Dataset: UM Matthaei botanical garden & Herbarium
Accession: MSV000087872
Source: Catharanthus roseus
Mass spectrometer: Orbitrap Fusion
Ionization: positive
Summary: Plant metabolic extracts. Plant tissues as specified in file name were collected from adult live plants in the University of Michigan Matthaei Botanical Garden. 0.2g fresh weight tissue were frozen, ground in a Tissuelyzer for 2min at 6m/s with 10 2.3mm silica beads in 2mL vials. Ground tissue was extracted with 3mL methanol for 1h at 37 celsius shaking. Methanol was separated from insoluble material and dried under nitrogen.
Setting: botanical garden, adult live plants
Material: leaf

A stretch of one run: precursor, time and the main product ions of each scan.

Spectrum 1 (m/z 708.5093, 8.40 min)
551.3273; 100 | 495.2650; 87 | 607.3898; 86 | 663.4518; 57 | 439.2018; 10 | 377.3184; 3 | 57.0706; 2 | 663.5656; 2

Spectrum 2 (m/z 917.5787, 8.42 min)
639.2804; 100 | 579.2602; 69 | 917.5709; 58 | 607.2538; 47 | 885.5505; 39 | 565.2433; 36 | 551.2665; 32 | 552.2753; 30 | 503.2428; 22 | 606.2452; 18 | 521.2533; 14 | 621.2318; 11 | 580.2687; 10 | 799.5494; 9 | 547.2316; 8 | 520.2470; 5 | 480.2511; 5 | 899.5297; 4 | 830.5638; 4 | 858.5642; 4 | 517.2200; 4 | 561.2101; 3 | 638.2576; 3 | 465.2257; 3 | 595.2512; 3 | 843.5364; 2

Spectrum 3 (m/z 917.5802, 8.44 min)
639.2803; 100 | 579.2607; 68 | 917.5721; 54 | 607.2537; 48 | 885.5504; 46 | 551.2667; 39 | 565.2438; 39 | 552.2758; 33 | 503.2428; 24 | 606.2465; 20 | 521.2552; 15 | 621.2333; 15 | 547.2318; 12 | 799.5515; 9 | 580.2676; 8 | 561.2088; 5 | 858.5648; 5 | 465.2283; 5 | 899.5293; 5 | 480.2511; 4 | 638.2584; 4 | 520.2421; 4 | 517.2212; 4 | 605.2361; 4 | 545.2158; 3 | 611.2513; 3 | 830.5609; 3 | 477.2634; 3 | 479.2422; 3 | 97.1012; 2 | 595.2532; 2 | 83.0857; 2 | 843.5367; 2

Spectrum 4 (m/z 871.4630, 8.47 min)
593.2746; 100 | 533.2537; 46 | 592.2665; 39 | 317.1779; 14 | 313.2730; 12 | 335.2571; 8 | 471.1813; 8 | 298.9835; 7 | 727.4194; 6 | 449.1970; 6 | 453.1708; 5 | 573.4842; 4 | 541.1856; 4 | 373.2045; 4 | 611.2510; 4 | 316.9936; 3 | 596.9597; 3 | 559.1965; 3 | 335.1912; 3 | 576.2167; 3 | 853.4453; 3 | 709.4119; 2 | 633.2298; 2 | 615.2217; 2 | 505.2189; 2 | 467.2068; 2

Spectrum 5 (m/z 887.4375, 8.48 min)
333.1504; 100 | 469.1432; 34 | 573.4861; 14 | 313.2728; 12 | 609.2828; 5 | 645.4205; 4 | 332.1535; 4 | 314.9571; 4 | 465.1692; 4 | 335.2568; 3 | 331.1336; 3 | 370.9819; 2 | 95.0857; 2 | 591.2612; 2 | 334.9596; 2 | 413.1183; 2 | 507.1790; 2 | 608.2615; 2 | 389.1792; 2 | 310.9615; 2

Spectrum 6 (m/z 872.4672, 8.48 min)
594.2779; 100 | 593.2734; 79 | 872.4556; 48 | 534.2568; 41 | 533.2532; 31 | 592.2667; 21 | 317.1792; 7 | 313.2726; 7 | 314.2767; 5 | 336.2618; 5 | 298.9833; 4 | 634.2205; 4 | 335.2573; 4 | 472.1859; 4 | 318.1817; 4 | 449.1946; 4 | 573.4885; 4 | 728.4219; 3 | 316.9930; 3 | 542.1835; 3 | 333.1503; 3 | 854.4377; 3 | 746.2365; 3 | 505.2214; 2 | 471.1839; 2 | 612.2359; 2 | 560.1968; 2 | 334.1541; 2

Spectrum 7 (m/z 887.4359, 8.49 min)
333.1502; 100 | 469.1431; 33 | 573.4860; 14 | 313.2726; 10 | 645.4129; 4 | 314.9558; 3 | 331.1354; 3 | 335.2576; 3 | 573.1874; 3 | 465.1685; 3 | 334.9601; 2 | 467.1268; 2

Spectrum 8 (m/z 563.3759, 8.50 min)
177.0880; 100 | 207.0985; 96 | 253.1401; 66 | 223.1296; 54 | 283.1511; 24 | 329.1928; 18 | 193.1194; 11 | 299.1811; 7 | 369.2250; 6 | 131.1063; 4 | 223.1074; 3 | 59.0498; 2 | 251.1254; 2 | 269.1710; 2

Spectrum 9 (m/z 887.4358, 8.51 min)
333.1502; 100 | 469.1435; 37 | 573.4855; 12 | 313.2735; 10 | 331.1345; 4 | 314.9566; 4 | 645.4174; 3 | 268.9514; 3 | 334.9610; 3 | 335.2558; 3 | 365.1414; 2 | 573.1909; 2 | 389.1789; 2 | 507.1767; 2 | 465.1651; 2

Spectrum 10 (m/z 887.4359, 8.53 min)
333.1504; 100 | 469.1427; 33 | 573.4857; 14 | 313.2733; 9 | 645.4142; 5 | 465.1684; 4 | 573.1888; 3 | 331.1332; 3 | 334.9610; 3 | 314.9550; 3 | 268.9486; 3 | 609.2097; 2 | 335.2539; 2 | 389.1732; 2 | 370.9804; 2 | 467.1303; 2 | 608.4990; 2 | 507.1773; 2 | 282.9659; 2

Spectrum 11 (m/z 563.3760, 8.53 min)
177.0880; 100 | 207.0985; 100 | 253.1400; 72 | 223.1298; 52 | 283.1505; 24 | 329.1931; 16 | 193.1185; 12 | 299.1819; 7 | 131.1064; 5 | 369.2247; 5 | 223.1079; 3 | 251.1251; 3 | 510.2873; 2

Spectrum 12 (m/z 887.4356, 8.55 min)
333.1501; 100 | 469.1426; 33 | 573.4861; 15 | 313.2724; 11 | 645.4124; 5 | 331.1338; 4 | 465.1668; 3 | 314.9557; 3 | 609.2108; 3 | 434.8614; 2 | 616.6523; 2 | 577.2610; 2

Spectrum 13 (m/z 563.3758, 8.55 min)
177.0879; 100 | 207.0984; 97 | 253.1403; 71 | 223.1297; 48 | 283.1506; 22 | 329.1930; 14 | 193.1193; 13 | 369.2235; 6 | 299.1816; 5 | 301.1616; 4 | 131.1066; 4 | 251.1234; 3 | 269.1695; 3

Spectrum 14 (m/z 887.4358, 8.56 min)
333.1502; 100 | 469.1427; 33 | 573.4874; 21 | 313.2733; 9 | 465.1696; 4 | 310.9615; 4 | 331.1350; 4 | 309.8475; 3 | 314.9547; 3 | 609.8475; 3 | 117.8358; 3 | 181.9552; 3 | 94.9985; 3 | 214.8816; 2

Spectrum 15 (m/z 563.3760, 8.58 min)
207.0986; 100 | 177.0880; 94 | 253.1402; 79 | 223.1298; 60 | 283.1508; 26 | 329.1915; 21 | 193.1195; 10 | 299.1832; 5 | 369.2239; 5 | 561.2245; 4 | 469.8479; 3 | 174.1811; 3 | 59.0495; 3 | 103.8687; 3

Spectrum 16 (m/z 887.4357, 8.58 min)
333.1502; 100 | 469.1441; 38 | 573.4852; 16 | 313.2725; 9 | 747.5558; 6 | 645.4163; 5 | 507.1827; 5 | 79.0871; 4

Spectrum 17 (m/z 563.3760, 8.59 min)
207.0986; 100 | 177.0878; 89 | 253.1404; 65 | 223.1298; 56 | 283.1506; 20 | 329.1925; 16 | 193.1188; 14 | 369.2235; 6 | 299.1811; 5 | 432.2236; 4 | 58.9765; 3 | 62.0449; 3

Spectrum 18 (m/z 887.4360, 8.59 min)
333.1501; 100 | 469.1439; 32 | 313.2720; 11 | 573.4858; 10 | 746.2269; 9 | 335.6808; 7 | 82.9099; 6 | 785.3232; 6 | 507.1775; 6 | 314.9555; 6 | 256.2767; 5 | 163.1029; 5 | 216.9185; 5 | 335.7052; 5 | 97.9920; 4

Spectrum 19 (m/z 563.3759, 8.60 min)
177.0880; 100 | 207.0984; 99 | 253.1399; 71 | 223.1297; 41 | 283.1507; 20 | 329.1922; 17 | 335.6734; 16 | 193.1192; 12 | 131.1067; 5 | 82.9038; 4 | 82.8981; 4 | 54.0237; 4

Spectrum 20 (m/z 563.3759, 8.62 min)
207.0983; 100 | 177.0880; 100 | 253.1401; 86 | 223.1297; 52 | 283.1501; 20 | 335.6520; 20 | 329.1915; 15 | 335.6939; 14 | 193.1192; 9 | 251.1256; 8 | 349.8857; 6 | 113.0072; 6 | 59.0498; 6 | 82.8986; 6 | 54.0527; 4
